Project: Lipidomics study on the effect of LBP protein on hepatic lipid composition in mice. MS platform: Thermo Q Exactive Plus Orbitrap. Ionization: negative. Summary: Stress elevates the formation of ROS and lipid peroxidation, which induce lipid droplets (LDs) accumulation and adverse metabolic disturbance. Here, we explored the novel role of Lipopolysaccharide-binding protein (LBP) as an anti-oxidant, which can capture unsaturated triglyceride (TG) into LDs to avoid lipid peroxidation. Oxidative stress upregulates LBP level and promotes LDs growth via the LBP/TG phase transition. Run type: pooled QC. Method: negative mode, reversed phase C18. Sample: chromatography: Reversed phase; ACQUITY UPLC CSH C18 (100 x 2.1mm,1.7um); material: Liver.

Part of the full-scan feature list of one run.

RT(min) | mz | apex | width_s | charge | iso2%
13.51 | 214.921 | 9.2e5 | 7 | 2 | -
13.51 | 799.662 | 9.0e5 | 7 | 1 | 16
13.51 | 989.643 | 5.2e5 | 10 | 1 | 18
13.51 | 215.172 | 5.2e5 | 7 | - | -
13.51 | 1742.360 | 4.9e5 | 7 | 1 | 57
13.51 | 214.928 | 4.3e5 | 7 | 2 | -
13.51 | 1005.616 | 4.2e5 | 10 | 1 | 23
13.51 | 941.594 | 3.8e5 | 10 | 1 | 15
13.51 | 876.677 | 3.5e5 | 10 | 1 | -
13.51 | 943.648 | 2.6e5 | 10 | 1 | -
13.51 | 215.179 | 2.3e5 | 7 | - | -
13.51 | 973.665 | 2.2e5 | 8 | 1 | 40
13.51 | 1004.610 | 1.9e5 | 10 | - | -
13.51 | 1009.580 | 1.2e5 | 14 | 1 | -
13.51 | 1072.597 | 9.5e4 | 8 | - | -
13.51 | 231.919 | 9.4e4 | 10 | - | -
13.53 | 1073.602 | 1.9e5 | 11 | 1 | 25
13.53 | 765.618 | 1.8e5 | 5 | 1 | -
13.53 | 294.177 | 1.4e5 | 12 | - | -
13.53 | 737.572 | 1.1e5 | 7 | - | -
13.53 | 1046.625 | 1.1e5 | 16 | - | -
13.53 | 301.545 | 9.4e4 | 12 | - | -
13.53 | 1079.623 | 8.4e4 | 18 | - | -
13.53 | 341.107 | 8.0e4 | 30 | - | -
13.55 | 224.802 | 3.4e5 | 19 | - | -
13.55 | 711.556 | 3.0e5 | 7 | 1 | -
13.55 | 1012.645 | 1.5e5 | 11 | - | -
13.55 | 236.104 | 1.4e5 | 16 | - | -
13.55 | 1041.655 | 9.7e4 | 10 | 1 | -
13.55 | 763.571 | 8.7e4 | 16 | - | -
13.55 | 390.868 | 7.7e4 | 33 | - | -
13.57 | 1063.649 | 8.3e5 | 12 | 1 | 18
13.57 | 1057.632 | 2.9e5 | 11 | - | -
13.57 | 728.638 | 2.8e5 | 11 | 1 | -
13.57 | 918.647 | 2.6e5 | 11 | 1 | 45
13.57 | 985.633 | 2.4e5 | 14 | 1 | 58
13.57 | 1125.619 | 1.8e5 | 12 | - | -
13.57 | 1141.589 | 1.4e5 | 14 | 1 | -
13.57 | 1011.636 | 1.2e5 | 11 | - | -
13.57 | 1001.614 | 8.4e4 | 15 | - | -
13.57 | 1047.615 | 7.1e4 | 8 | - | -
13.60 | 872.679 | 9.2e5 | 6 | 1 | 18
13.60 | 1131.634 | 3.4e5 | 7 | 1 | -
13.60 | 699.630 | 2.2e5 | 7 | - | -
13.60 | 1199.622 | 1.7e5 | 11 | 1 | -
13.60 | 1053.619 | 1.6e5 | 7 | - | -
13.60 | 1267.608 | 1.0e5 | 4 | - | -
13.60 | 306.935 | 8.0e4 | 11 | - | -
13.60 | 1121.605 | 7.3e4 | 7 | - | -
13.62 | 862.649 | 1.3e5 | 6 | - | -
13.64 | 800.614 | 5.7e5 | 10 | 1 | 13
13.64 | 276.797 | 1.4e5 | 6 | - | -
13.64 | 211.881 | 1.1e5 | 7 | - | -
13.67 | 914.682 | 7.1e5 | 7 | 1 | 17
13.67 | 318.735 | 4.9e5 | 10 | - | -
13.67 | 654.601 | 2.8e5 | 6 | 1 | -
13.67 | 670.579 | 1.6e5 | 6 | 1 | -
13.67 | 982.670 | 1.4e5 | 7 | - | -
13.67 | 380.712 | 1.4e5 | 7 | - | -
13.67 | 644.572 | 1.1e5 | 6 | - | -
13.67 | 384.859 | 9.6e4 | 12 | - | -
13.69 | 826.629 | 2.2e5 | 8 | 1 | -
13.69 | 784.618 | 1.2e5 | 6 | - | -
13.71 | 239.058 | 6.4e5 | 6 | - | -
13.71 | 1395.340 | 6.4e5 | 6 | - | -
13.71 | 313.076 | 4.2e5 | 6 | - | -
13.71 | 1387.310 | 2.3e5 | 6 | - | -
13.71 | 781.504 | 1.6e5 | 7 | - | -
13.71 | 724.641 | 1.2e5 | 7 | - | -
13.74 | 384.933 | 8.9e5 | 90 | - | -
13.74 | 705.592 | 6.8e5 | 6 | 1 | -
13.74 | 1340.235 | 5.8e5 | 6 | 1 | -
13.74 | 791.532 | 4.5e5 | 8 | 1 | -
13.74 | 731.625 | 4.3e5 | 7 | 1 | -
13.74 | 728.534 | 3.8e5 | 7 | 1 | -
13.74 | 736.641 | 3.7e5 | 8 | 1 | -
13.74 | 806.592 | 3.4e5 | 7 | 1 | -
13.74 | 912.766 | 2.6e5 | 7 | - | -
13.74 | 744.578 | 2.6e5 | 6 | - | -
13.74 | 771.636 | 2.0e5 | 6 | - | -
13.74 | 322.902 | 1.9e5 | 14 | - | -
13.74 | 786.625 | 1.4e5 | 6 | - | -
13.74 | 536.881 | 1.4e5 | 26 | - | -
13.74 | 720.611 | 1.4e5 | 16 | - | -
13.74 | 722.626 | 1.4e5 | 6 | - | -
13.74 | 724.869 | 1.3e5 | 14 | - | -
13.74 | 787.538 | 1.3e5 | 6 | - | -
13.74 | 734.626 | 1.3e5 | 7 | - | -
13.74 | 304.912 | 1.2e5 | 67 | - | -
13.74 | 718.611 | 1.1e5 | 10 | - | -
13.74 | 316.885 | 9.5e4 | 7 | - | -
13.74 | 624.866 | 8.2e4 | 23 | - | -
13.74 | 308.914 | 7.2e4 | 11 | - | -
13.76 | 446.903 | 4.5e5 | 88 | - | -
13.76 | 588.894 | 4.3e5 | 24 | - | -
13.76 | 726.536 | 3.6e5 | 7 | - | -
13.76 | 598.851 | 2.3e5 | 11 | - | -
13.76 | 215.020 | 1.7e5 | 86 | - | -
13.76 | 859.520 | 1.5e5 | 6 | - | -
13.76 | 320.884 | 1.2e5 | 12 | - | -
13.76 | 456.858 | 1.1e5 | 22 | - | -
13.78 | 850.627 | 4.5e5 | 7 | - | -
13.78 | 688.599 | 4.2e5 | 7 | 1 | 37
13.78 | 780.533 | 3.3e5 | 8 | - | -
13.78 | 254.915 | 2.5e5 | 14 | - | -
13.78 | 582.878 | 2.1e5 | 24 | - | -
13.78 | 390.890 | 1.5e5 | 20 | - | -
13.78 | 211.132 | 1.0e5 | 49 | - | -
13.78 | 288.935 | 8.3e4 | 10 | - | -
13.80 | 299.257 | 1.5e5 | 34 | - | -
13.80 | 650.866 | 1.2e5 | 24 | - | -
13.80 | 201.075 | 1.2e5 | 20 | - | -
13.80 | 556.878 | 1.2e5 | 24 | - | -
13.80 | 257.138 | 9.0e4 | 16 | - | -
13.80 | 420.903 | 7.7e4 | 38 | - | -
13.83 | 679.577 | 7.2e5 | 8 | 1 | 18
13.83 | 765.518 | 6.1e5 | 7 | 1 | -
13.83 | 1288.203 | 5.5e5 | 5 | 1 | -
13.83 | 705.611 | 5.4e5 | 5 | 1 | -
13.83 | 1278.174 | 4.0e5 | 5 | 1 | 67
13.83 | 700.521 | 3.9e5 | 7 | 1 | 93
13.83 | 886.749 | 3.8e5 | 5 | 1 | -
13.83 | 301.541 | 3.3e5 | 15 | - | -
13.83 | 780.578 | 2.8e5 | 7 | - | -
13.83 | 656.882 | 2.5e5 | 20 | - | -
13.83 | 781.580 | 2.4e5 | 7 | - | -
13.83 | 914.776 | 2.2e5 | 9 | - | -
13.83 | 718.563 | 2.1e5 | 5 | - | -
13.83 | 833.505 | 1.7e5 | 7 | - | -
13.83 | 755.488 | 1.7e5 | 7 | - | -
13.83 | 761.522 | 1.6e5 | 5 | - | -
13.83 | 694.592 | 1.5e5 | 5 | - | -
13.83 | 430.925 | 1.2e5 | 23 | - | -
13.83 | 213.013 | 1.2e5 | 40 | - | -
13.83 | 247.808 | 1.2e5 | 20 | - | -
13.83 | 271.190 | 9.3e4 | 18 | - | -
13.83 | 215.066 | 8.6e4 | 22 | - | -
13.85 | 941.692 | 5.5e5 | 7 | 1 | -
13.85 | 711.630 | 3.0e5 | 5 | - | -
13.85 | 708.611 | 2.8e5 | 5 | - | -
13.85 | 718.633 | 2.1e5 | 5 | - | -
13.85 | 1009.677 | 2.0e5 | 7 | - | -
13.85 | 610.557 | 1.8e5 | 5 | - | -
13.85 | 388.871 | 8.6e4 | 20 | - | -
13.85 | 498.913 | 8.6e4 | 20 | - | -
13.87 | 992.658 | 8.2e5 | 7 | 1 | 16
13.87 | 696.612 | 4.9e5 | 5 | 1 | -
13.87 | 914.641 | 2.6e5 | 5 | - | -
13.87 | 1060.647 | 2.1e5 | 5 | - | -
13.87 | 1028.765 | 1.8e5 | 5 | 1 | -
13.87 | 214.171 | 1.6e5 | 5 | - | -
13.87 | 239.091 | 1.0e5 | 45 | - | -
13.87 | 488.891 | 8.4e4 | 22 | - | -
13.89 | 310.929 | 4.0e5 | 92 | - | -
13.89 | 929.689 | 3.3e5 | 7 | 1 | -
13.89 | 997.676 | 1.9e5 | 5 | - | -
13.89 | 368.887 | 1.4e5 | 26 | - | -
13.89 | 718.852 | 7.6e4 | 8 | - | -
13.92 | 728.637 | 3.2e5 | 7 | 1 | -
13.92 | 762.611 | 7.8e4 | 5 | - | -
13.94 | 686.591 | 2.2e5 | 5 | - | -
13.94 | 435.891 | 1.7e5 | 62 | - | -
13.94 | 1032.751 | 1.1e5 | 5 | 1 | -
13.94 | 604.869 | 9.6e4 | 23 | - | -
13.94 | 444.888 | 9.1e4 | 8 | - | -
13.94 | 718.607 | 8.8e4 | 5 | - | -
13.94 | 830.588 | 7.8e4 | 47 | - | -
13.94 | 781.504 | 7.6e4 | 5 | - | -
13.96 | 660.549 | 8.0e5 | 5 | 1 | 36
13.96 | 687.566 | 2.3e5 | 5 | 1 | -
13.96 | 530.862 | 2.2e5 | 26 | - | -
13.96 | 442.891 | 2.0e5 | 26 | - | -
13.96 | 374.904 | 2.0e5 | 26 | - | -
13.96 | 510.879 | 1.8e5 | 26 | - | -
13.96 | 726.537 | 1.4e5 | 5 | 1 | 89
13.96 | 791.533 | 1.3e5 | 7 | 1 | -
13.96 | 578.866 | 1.3e5 | 26 | - | -
13.96 | 666.837 | 1.0e5 | 24 | - | -
13.96 | 646.853 | 9.6e4 | 23 | - | -
13.96 | 572.849 | 9.4e4 | 7 | - | -
13.96 | 300.900 | 7.4e4 | 75 | - | -
13.96 | 401.923 | 7.3e4 | 7 | - | -
13.98 | 276.797 | 2.0e5 | 7 | - | -
13.98 | 826.629 | 1.6e5 | 8 | 1 | -
14.00 | 941.690 | 5.2e5 | 8 | 1 | 17
14.00 | 1009.677 | 2.0e5 | 7 | 1 | -
14.00 | 211.881 | 1.7e5 | 8 | - | -
14.00 | 905.730 | 7.4e4 | 5 | 1 | -
14.03 | 459.324 | 1.8e5 | 19 | 1 | -
14.03 | 863.673 | 1.8e5 | 7 | 1 | 43
14.03 | 714.604 | 1.2e5 | 8 | 1 | -
14.03 | 361.161 | 9.8e4 | 11 | - | -
14.03 | 306.935 | 8.2e4 | 22 | - | -
14.03 | 230.048 | 7.4e4 | 14 | - | -
14.05 | 377.270 | 2.7e5 | 8 | 1 | -
14.05 | 239.901 | 1.6e5 | 23 | - | -
14.05 | 691.534 | 1.2e5 | 11 | - | -
14.05 | 404.927 | 1.0e5 | 28 | 3 | -
14.05 | 848.672 | 8.0e4 | 10 | - | -
14.05 | 341.106 | 7.1e4 | 19 | - | -
14.07 | 248.959 | 9.6e5 | 100 | 1 | -
14.07 | 394.888 | 7.2e5 | 88 | - | -
14.07 | 242.942 | 5.0e5 | 92 | - | -
14.07 | 367.904 | 2.8e5 | 84 | 1 | -
14.07 | 255.231 | 2.6e5 | 19 | 1 | -
14.07 | 706.632 | 2.5e5 | 6 | - | -
14.07 | 362.939 | 2.2e5 | 70 | - | -
14.07 | 226.964 | 2.0e5 | 58 | - | -
14.07 | 258.914 | 1.6e5 | 93 | - | -
14.07 | 294.951 | 1.5e5 | 75 | - | -
14.07 | 960.739 | 1.4e5 | 6 | - | -
14.07 | 402.882 | 1.3e5 | 70 | - | -
14.07 | 230.954 | 9.5e4 | 18 | - | -
14.07 | 336.939 | 8.8e4 | 27 | - | -
14.07 | 288.935 | 8.3e4 | 51 | - | -
14.07 | 986.755 | 7.9e4 | 8 | 1 | -
14.10 | 378.916 | 6.2e5 | 88 | 1 | -
14.10 | 326.901 | 3.2e5 | 103 | - | -
14.10 | 320.884 | 9.4e4 | 80 | - | -
14.10 | 404.879 | 7.2e4 | 80 | - | -
14.12 | 711.622 | 6.8e5 | 7 | - | -
14.12 | 762.618 | 2.5e5 | 4 | - | -
14.12 | 588.688 | 2.4e5 | 17 | - | -
14.12 | 1009.744 | 1.2e5 | 10 | 1 | -
14.12 | 586.686 | 1.1e5 | 12 | - | -
14.14 | 524.845 | 1.0e5 | 56 | - | -
14.14 | 1028.765 | 8.1e4 | 7 | 1 | -
14.17 | 748.603 | 2.6e5 | 6 | - | -
14.17 | 893.526 | 1.3e5 | 6 | - | -
14.17 | 918.720 | 1.1e5 | 6 | 1 | -
14.17 | 718.851 | 8.7e4 | 49 | - | -
14.17 | 576.860 | 7.5e4 | 51 | - | -
14.19 | 452.920 | 8.2e5 | 89 | - | -
14.19 | 736.604 | 2.7e5 | 6 | 1 | -
14.19 | 811.619 | 1.1e5 | 6 | - | -
14.19 | 214.998 | 1.1e5 | 49 | - | -
14.19 | 622.610 | 9.7e4 | 6 | - | -
14.19 | 572.849 | 9.6e4 | 55 | - | -
14.19 | 491.356 | 9.5e4 | 21 | - | -
14.19 | 767.538 | 8.0e4 | 22 | - | -
14.19 | 640.837 | 7.3e4 | 41 | - | -
14.21 | 794.617 | 4.4e5 | 8 | 1 | 18
14.21 | 276.797 | 3.8e5 | 11 | - | -
14.21 | 262.878 | 1.9e5 | 11 | - | -
14.21 | 738.658 | 1.6e5 | 8 | 1 | -
14.21 | 858.701 | 1.4e5 | 6 | - | -
14.21 | 820.566 | 8.2e4 | 6 | - | -
14.21 | 784.619 | 7.1e4 | 11 | - | -
14.24 | 723.623 | 2.5e5 | 7 | - | -
14.24 | 582.878 | 2.4e5 | 55 | - | -
14.26 | 696.603 | 7.0e5 | 7 | - | -
14.26 | 223.027 | 6.0e5 | 7 | - | -
14.26 | 1469.358 | 3.1e5 | 7 | 1 | -
14.26 | 313.077 | 2.4e5 | 7 | - | -
14.26 | 1463.328 | 1.7e5 | 6 | - | -
14.26 | 1553.263 | 1.5e5 | 6 | - | -
14.26 | 1459.331 | 1.2e5 | 6 | - | -
14.28 | 729.633 | 4.1e5 | 7 | 1 | -
14.28 | 239.058 | 3.5e5 | 7 | - | -
14.28 | 780.631 | 2.5e5 | 7 | 1 | -
14.28 | 374.904 | 2.3e5 | 60 | - | -
14.28 | 436.875 | 1.3e5 | 63 | - | -
14.28 | 650.865 | 1.2e5 | 55 | - | -
14.28 | 724.868 | 1.2e5 | 49 | - | -
14.28 | 666.636 | 9.8e4 | 10 | - | -
14.31 | 520.907 | 6.5e5 | 59 | - | -
14.31 | 588.895 | 3.9e5 | 58 | 1 | -
14.31 | 514.890 | 3.6e5 | 62 | - | -
14.31 | 666.838 | 1.1e5 | 48 | - | -
14.31 | 503.878 | 9.6e4 | 77 | - | -
14.31 | 624.865 | 8.5e4 | 49 | - | -
14.33 | 634.611 | 6.9e5 | 7 | 1 | -
14.33 | 693.592 | 6.4e5 | 7 | 1 | 13
14.33 | 779.533 | 3.9e5 | 7 | 1 | -
14.33 | 714.537 | 3.1e5 | 7 | 1 | 99
14.33 | 900.764 | 2.7e5 | 7 | 1 | -
14.33 | 695.634 | 2.5e5 | 10 | - | -
14.33 | 724.643 | 2.5e5 | 5 | 1 | -
14.33 | 1307.207 | 2.3e5 | 4 | - | -
14.33 | 530.862 | 2.2e5 | 58 | - | -
14.33 | 794.592 | 2.2e5 | 7 | 1 | -
14.33 | 299.917 | 1.7e5 | 107 | - | -
14.33 | 215.019 | 1.6e5 | 45 | - | -
14.33 | 536.881 | 1.5e5 | 54 | - | -
14.33 | 301.541 | 1.4e5 | 8 | - | -
14.33 | 604.869 | 1.2e5 | 54 | - | -
14.33 | 774.624 | 1.1e5 | 7 | - | -
14.33 | 732.579 | 9.7e4 | 5 | - | -
14.33 | 734.825 | 8.7e4 | 38 | - | -
14.33 | 834.524 | 8.1e4 | 52 | - | -
14.35 | 870.699 | 4.9e5 | 7 | 1 | -
14.35 | 890.681 | 2.8e5 | 7 | 1 | -
14.35 | 769.504 | 2.3e5 | 7 | 1 | 26
14.35 | 719.627 | 2.2e5 | 7 | 1 | -
14.35 | 938.687 | 1.2e5 | 5 | - | -
14.35 | 512.876 | 8.7e4 | 54 | - | -
14.37 | 710.626 | 6.2e5 | 7 | 1 | -
14.37 | 462.875 | 2.8e5 | 58 | - | -
14.37 | 505.329 | 1.7e5 | 151 | - | -
14.37 | 214.996 | 1.3e5 | 51 | - | -
14.37 | 452.846 | 9.9e4 | 36 | - | -
14.37 | 1055.776 | 8.8e4 | 9 | 1 | -
14.40 | 792.533 | 3.8e5 | 7 | 1 | -
14.40 | 916.697 | 2.0e5 | 11 | 1 | -
14.40 | 384.860 | 1.7e5 | 44 | - | -
14.40 | 701.600 | 1.1e5 | 5 | - | -
14.40 | 1046.768 | 8.1e4 | 5 | - | -
14.40 | 786.634 | 7.5e4 | 11 | - | -
14.42 | 306.917 | 2.8e5 | 70 | - | -
14.42 | 442.891 | 2.4e5 | 59 | - | -
14.42 | 658.589 | 1.2e5 | 5 | - | -
14.42 | 751.526 | 8.9e4 | 5 | - | -
14.42 | 520.833 | 8.3e4 | 38 | - | -
14.42 | 440.886 | 7.9e4 | 77 | - | -
14.44 | 788.539 | 3.2e5 | 7 | - | -
14.44 | 1004.765 | 1.8e5 | 5 | 1 | -
14.44 | 966.712 | 8.9e4 | 7 | 1 | -
14.46 | 229.872 | 7.9e4 | 22 | - | -
14.49 | 955.706 | 1.0e5 | 8 | 1 | -
14.49 | 713.571 | 8.3e4 | 6 | - | -
14.51 | 887.719 | 4.7e5 | 8 | 1 | 18
14.51 | 276.797 | 3.7e5 | 21 | - | -
14.51 | 262.878 | 2.2e5 | 16 | - | -
14.51 | 211.881 | 1.9e5 | 23 | - | -
14.51 | 1030.781 | 1.1e5 | 10 | 1 | -
14.53 | 380.712 | 4.2e5 | 21 | - | -
14.56 | 238.930 | 1.7e5 | 71 | - | -
14.56 | 900.711 | 7.9e4 | 6 | 1 | -
14.60 | 510.878 | 2.0e5 | 56 | - | -
14.60 | 1012.771 | 1.2e5 | 8 | 1 | -
14.60 | 308.914 | 1.1e5 | 69 | - | -
14.60 | 808.566 | 1.0e5 | 7 | - | -
14.63 | 678.638 | 4.1e5 | 6 | 1 | -
14.63 | 760.544 | 2.5e5 | 6 | 1 | -
14.63 | 668.609 | 2.2e5 | 6 | 1 | 24
14.63 | 587.687 | 9.1e4 | 21 | - | -
14.63 | 714.840 | 7.3e4 | 47 | - | -
14.65 | 762.619 | 4.3e5 | 6 | 1 | -
14.67 | 672.604 | 8.1e5 | 7 | 1 | 40
14.67 | 699.621 | 3.4e5 | 7 | 1 | -
14.67 | 698.610 | 1.8e5 | 7 | - | -
14.67 | 368.887 | 1.3e5 | 60 | - | -
14.67 | 376.901 | 8.7e4 | 59 | - | -
14.69 | 802.555 | 6.3e5 | 7 | 1 | -
14.69 | 652.622 | 5.1e5 | 5 | 1 | -
14.69 | 734.528 | 4.1e5 | 5 | 1 | -
14.69 | 828.645 | 4.0e5 | 7 | 1 | 14
14.69 | 642.593 | 2.7e5 | 5 | - | -
14.72 | 720.648 | 8.0e5 | 7 | 1 | 14
14.72 | 710.619 | 3.7e5 | 7 | - | -
14.72 | 578.866 | 1.6e5 | 58 | - | -
14.72 | 737.639 | 1.3e5 | 7 | - | -
14.72 | 646.853 | 9.5e4 | 55 | - | -
14.72 | 896.633 | 8.7e4 | 5 | - | -
14.74 | 808.565 | 1.7e5 | 5 | - | -
14.74 | 504.862 | 1.1e5 | 59 | - | -
14.76 | 223.027 | 8.4e5 | 6 | - | -
14.76 | 1545.375 | 6.6e5 | 6 | - | -
14.76 | 1547.375 | 4.3e5 | 6 | - | -
14.76 | 313.077 | 4.2e5 | 6 | - | -
14.76 | 239.058 | 4.1e5 | 7 | - | -
14.76 | 726.657 | 3.5e5 | 6 | 1 | -
14.76 | 400.907 | 1.0e5 | 89 | - | -
14.79 | 598.850 | 1.8e5 | 49 | - | -
14.79 | 788.638 | 1.8e5 | 7 | - | -
14.79 | 468.894 | 1.8e5 | 56 | - | -
14.79 | 390.890 | 1.1e5 | 10 | - | -
14.79 | 810.525 | 8.4e4 | 59 | - | -
14.79 | 314.930 | 7.9e4 | 21 | - | -
14.79 | 724.639 | 7.5e4 | 9 | - | -
14.81 | 707.608 | 7.9e5 | 8 | 1 | 13
14.81 | 793.550 | 4.9e5 | 7 | 1 | -
14.81 | 1344.264 | 3.8e5 | 5 | 1 | -
14.81 | 738.657 | 3.7e5 | 7 | 1 | -
14.81 | 730.552 | 3.6e5 | 8 | 1 | -
14.81 | 1334.236 | 3.3e5 | 5 | 1 | 85
14.81 | 808.609 | 3.0e5 | 7 | 1 | -
14.81 | 728.551 | 3.0e5 | 8 | 1 | -
14.81 | 733.641 | 2.9e5 | 7 | 1 | -
14.81 | 914.779 | 2.9e5 | 7 | 1 | -
14.81 | 929.524 | 1.5e5 | 7 | - | -
14.81 | 453.923 | 1.1e5 | 14 | - | -
14.81 | 241.143 | 9.5e4 | 19 | - | -
14.81 | 332.920 | 9.2e4 | 88 | - | -
14.81 | 215.064 | 9.1e4 | 11 | - | -
14.81 | 1394.911 | 9.0e4 | 8 | - | -
14.81 | 333.936 | 7.8e4 | 65 | - | -
14.81 | 401.923 | 7.7e4 | 55 | - | -
14.81 | 458.877 | 7.7e4 | 18 | - | -
14.81 | 270.214 | 7.7e4 | 15 | - | -
14.81 | 240.927 | 7.4e4 | 59 | - | -
14.83 | 783.520 | 2.5e5 | 8 | 1 | 40
14.83 | 656.882 | 2.0e5 | 54 | - | -
14.83 | 203.058 | 1.5e5 | 104 | - | -
14.83 | 792.857 | 9.9e4 | 10 | - | -
14.83 | 317.949 | 9.5e4 | 41 | - | -
14.83 | 521.910 | 9.2e4 | 12 | - | -
14.83 | 249.148 | 7.7e4 | 15 | - | -
14.85 | 988.770 | 1.3e5 | 6 | - | -
14.88 | 301.542 | 1.1e5 | 15 | - | -
